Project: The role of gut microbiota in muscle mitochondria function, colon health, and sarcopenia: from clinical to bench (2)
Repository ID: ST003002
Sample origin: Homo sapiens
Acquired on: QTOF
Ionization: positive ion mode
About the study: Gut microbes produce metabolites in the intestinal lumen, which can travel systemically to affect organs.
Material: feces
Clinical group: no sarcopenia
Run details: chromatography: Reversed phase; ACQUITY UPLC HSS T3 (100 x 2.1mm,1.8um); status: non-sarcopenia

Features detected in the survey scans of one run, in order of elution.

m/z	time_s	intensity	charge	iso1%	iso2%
369.224	422	4.4e2	-	-	-
394.294	422	3.9e2	-	-	-
362.290	422	1.1e3	-	-	-
346.258	423	8.2e2	-	-	-
237.185	423	3.1e2	-	-	-
619.310	424	1.2e3	-	-	-
364.269	424	4.1e2	-	-	-
337.235	424	3.8e2	-	-	-
95.086	424	3.8e2	-	-	-
275.200	424	3.4e2	-	-	-
253.216	424	6.4e2	-	-	-
470.383	424	6.1e2	-	-	-
714.303	424	4.2e2	-	-	-
109.101	424	3.7e2	-	-	-
280.264	425	1.4e3	-	-	-
227.165	425	8.8e2	-	-	-
309.242	425	7.4e2	-	-	-
286.274	425	3.7e2	-	-	-
189.091	426	1.0e3	-	-	-
243.159	426	6.3e2	-	-	-
265.141	426	6.2e2	-	-	-
211.133	426	4.4e2	-	-	-
277.216	426	3.6e2	-	-	-
353.229	427	3.7e2	-	-	-
351.214	428	9.1e2	-	-	-
255.195	428	4.5e2	-	-	-
293.210	429	1.1e3	-	-	-
292.263	429	7.0e2	-	-	-
81.070	429	4.7e2	-	-	-
412.305	429	3.8e2	-	-	-
414.321	430	3.6e2	-	-	-
277.177	430	2.8e2	-	-	-
262.982	430	7.2e2	-	-	-
286.237	430	4.1e2	-	-	-
280.263	432	1.4e3	-	-	-
195.137	432	4.5e2	-	-	-
394.294	432	3.3e2	-	-	-
803.540	433	1.0e3	-	-	-
318.300	433	5.1e2	-	-	-
373.273	433	5.0e2	-	-	-
311.221	434	5.8e2	-	-	-
621.327	434	4.0e2	-	-	-
409.256	434	3.5e2	-	-	-
361.235	434	4.7e2	-	-	-
351.122	435	1.4e3	-	-	-
364.269	435	3.2e2	-	-	-
282.279	436	5.7e2	-	-	-
95.086	436	2.7e2	-	-	-
258.279	436	7.4e2	-	-	-
335.219	438	1.0e3	-	-	-
369.348	438	8.2e2	-	-	-
306.181	438	5.0e2	-	-	-
107.967	438	4.6e2	-	-	-
390.357	438	1.2e3	-	-	-
305.174	438	8.5e2	-	-	-
207.159	438	2.7e2	-	-	-
288.289	439	9.7e2	-	-	-
394.294	439	4.1e2	-	-	-
237.184	439	2.5e2	-	-	-
432.237	440	1.3e3	1	30	-
453.166	440	8.2e2	-	-	-
119.085	441	1.2e3	-	-	-
513.317	441	7.5e2	-	-	-
444.368	441	4.1e2	-	-	-
460.268	441	3.8e2	-	-	-
382.295	441	3.9e2	-	-	-
297.242	442	7.3e2	-	-	-
402.303	442	7.1e2	-	-	-
361.235	442	1.1e3	-	-	-
337.235	442	7.2e2	-	-	-
321.241	442	6.6e2	-	-	-
279.232	442	4.1e2	-	-	-
107.070	442	2.5e2	-	-	-
323.184	443	2.8e2	-	-	-
301.293	443	4.5e2	-	-	-
240.987	444	3.7e2	-	-	-
537.284	444	4.4e2	-	-	-
330.264	444	3.8e2	-	-	-
329.005	445	4.7e2	-	-	-
327.008	445	3.7e2	-	-	-
89.060	445	3.1e2	-	-	-
440.337	446	5.1e2	-	-	-
587.284	446	1.2e3	-	-	-
591.316	447	3.9e2	-	-	-
425.250	447	3.3e2	-	-	-
807.572	447	1.3e3	1	50	-
415.281	447	9.2e2	-	-	-
409.342	447	6.0e2	-	-	-
375.289	447	4.5e2	-	-	-
312.289	447	4.0e2	-	-	-
489.317	448	9.9e2	-	-	-
431.313	448	3.8e2	-	-	-
619.311	449	3.0e2	-	-	-
581.238	449	1.3e3	1	52	-
269.211	449	9.8e2	-	-	-
251.201	449	5.1e2	-	-	-
583.252	450	6.6e2	-	-	-
95.086	450	3.1e2	-	-	-
89.060	450	2.7e2	-	-	-
94.041	451	4.3e2	-	-	-
